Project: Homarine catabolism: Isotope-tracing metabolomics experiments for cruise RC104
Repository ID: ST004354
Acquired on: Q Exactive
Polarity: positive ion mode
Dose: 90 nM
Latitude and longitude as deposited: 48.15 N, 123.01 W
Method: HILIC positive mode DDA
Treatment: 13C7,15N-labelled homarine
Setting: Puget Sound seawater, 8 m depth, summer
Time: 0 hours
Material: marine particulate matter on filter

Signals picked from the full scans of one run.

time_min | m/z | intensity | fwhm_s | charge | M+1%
2.39 | 438.233 | 3.0e4 | 5 | - | -
2.39 | 274.176 | 3.0e4 | 5 | - | -
2.39 | 169.086 | 3.0e4 | 5 | - | -
2.39 | 204.123 | 2.8e4 | 5 | - | -
2.39 | 354.176 | 2.8e4 | 8 | - | -
2.39 | 458.322 | 2.8e4 | 5 | - | -
2.39 | 232.154 | 2.8e4 | 7 | - | -
2.39 | 294.154 | 2.6e4 | 8 | - | -
2.39 | 345.213 | 2.5e4 | 5 | - | -
2.39 | 184.133 | 2.4e4 | 8 | - | -
2.39 | 484.349 | 2.4e4 | 7 | - | -
2.39 | 243.086 | 2.4e4 | 13 | - | -
2.39 | 322.186 | 2.4e4 | 8 | - | -
2.39 | 368.191 | 2.4e4 | 7 | - | -
2.39 | 340.160 | 2.3e4 | 4 | - | -
2.39 | 428.264 | 2.2e4 | 4 | - | -
2.39 | 402.248 | 2.2e4 | 8 | - | -
2.39 | 128.071 | 2.1e4 | 10 | - | -
2.39 | 274.165 | 2.1e4 | 8 | - | -
2.39 | 304.186 | 2.0e4 | 5 | - | -
2.39 | 278.160 | 2.0e4 | 10 | - | -
2.39 | 86.097 | 2.0e4 | 10 | - | -
2.39 | 352.160 | 1.9e4 | 7 | - | -
2.39 | 318.202 | 1.9e4 | 8 | - | -
2.39 | 416.323 | 1.9e4 | 5 | - | -
2.39 | 185.044 | 1.8e4 | 6 | - | -
2.39 | 246.170 | 1.7e4 | 8 | - | -
2.39 | 415.157 | 1.7e4 | 7 | - | -
2.39 | 275.112 | 1.7e4 | 8 | - | -
2.39 | 242.139 | 1.6e4 | 7 | - | -
2.39 | 386.253 | 1.6e4 | 28 | - | -
2.39 | 256.139 | 1.6e4 | 5 | - | -
2.39 | 165.091 | 1.6e4 | 13 | - | -
2.39 | 211.108 | 1.5e4 | 31 | - | -
2.39 | 306.154 | 1.5e4 | 11 | - | -
2.39 | 132.066 | 1.5e4 | 16 | - | -
2.39 | 137.071 | 1.5e4 | 14 | - | -
2.39 | 430.266 | 1.4e4 | 6 | - | -
2.39 | 186.112 | 1.4e4 | 24 | - | -
2.39 | 228.123 | 1.3e4 | 10 | - | -
2.39 | 274.128 | 1.3e4 | 5 | - | -
2.39 | 199.096 | 1.3e4 | 51 | - | -
2.39 | 109.065 | 1.3e4 | 61 | - | -
2.39 | 277.128 | 1.3e4 | 6 | - | -
2.39 | 213.112 | 1.2e4 | 5 | - | -
2.39 | 216.123 | 1.2e4 | 43 | - | -
2.39 | 212.128 | 1.2e4 | 17 | - | -
2.39 | 93.070 | 1.2e4 | 10 | - | -
2.39 | 113.060 | 1.1e4 | 13 | - | -
2.39 | 136.076 | 1.1e4 | 15 | - | -
2.39 | 152.107 | 1.1e4 | 37 | - | -
2.39 | 198.112 | 1.0e4 | 29 | - | -
2.39 | 242.158 | 9.9e3 | 27 | - | -
2.39 | 316.284 | 9.8e3 | 17 | - | -
2.39 | 318.155 | 9.6e3 | 13 | - | -
2.39 | 98.060 | 9.4e3 | 14 | - | -
2.41 | 214.144 | 3.4e4 | 8 | - | -
2.41 | 132.102 | 3.4e4 | 17 | - | -
2.41 | 259.165 | 3.1e4 | 5 | - | -
2.41 | 117.055 | 2.5e4 | 7 | - | -
2.41 | 166.086 | 2.1e4 | 7 | - | -
2.41 | 154.086 | 2.1e4 | 14 | - | -
2.41 | 258.134 | 1.9e4 | 4 | - | -
2.41 | 156.102 | 1.9e4 | 11 | - | -
2.41 | 215.139 | 1.9e4 | 7 | - | -
2.41 | 186.136 | 1.8e4 | 7 | - | -
2.41 | 400.233 | 1.7e4 | 7 | - | -
2.41 | 95.050 | 1.7e4 | 68 | - | -
2.41 | 374.217 | 1.7e4 | 10 | - | -
2.41 | 225.121 | 1.7e4 | 4 | - | -
2.41 | 358.233 | 1.6e4 | 10 | - | -
2.41 | 281.149 | 1.5e4 | 5 | - | -
2.41 | 144.102 | 1.5e4 | 36 | - | -
2.41 | 218.139 | 1.3e4 | 42 | - | -
2.41 | 112.076 | 1.2e4 | 66 | - | -
2.41 | 188.139 | 1.2e4 | 13 | - | -
2.41 | 416.228 | 1.1e4 | 8 | - | -
2.41 | 200.128 | 1.1e4 | 11 | - | -
2.41 | 127.087 | 1.0e4 | 56 | - | -
2.41 | 90.055 | 8.3e3 | 19 | - | -
2.41 | 226.107 | 7.6e3 | 15 | - | -
2.43 | 342.176 | 3.8e4 | 11 | - | -
2.43 | 229.070 | 2.6e4 | 10 | - | -
2.43 | 328.160 | 1.6e4 | 6 | - | -
2.43 | 191.111 | 1.4e4 | 41 | - | -
2.43 | 158.081 | 9.6e3 | 38 | - | -
2.45 | 292.139 | 3.8e4 | 46 | - | -
2.45 | 148.097 | 1.6e4 | 16 | - | -
2.45 | 269.063 | 1.0e4 | 15 | - | -
2.48 | 124.041 | 4.0e4 | 20 | - | -
2.48 | 165.068 | 4.0e4 | 50 | - | -
2.48 | 172.097 | 1.7e4 | 41 | - | -
2.48 | 140.021 | 7.2e3 | 40 | - | -
2.50 | 170.117 | 2.9e4 | 19 | - | -
2.50 | 233.186 | 1.1e4 | 13 | - | -
2.50 | 256.059 | 1.0e4 | 52 | - | -
2.53 | 258.181 | 3.5e4 | 45 | 1 | 17
2.53 | 78.956 | 1.9e4 | 158 | - | -
2.53 | 143.154 | 1.8e4 | 131 | - | -
2.53 | 275.091 | 1.1e4 | 13 | - | -
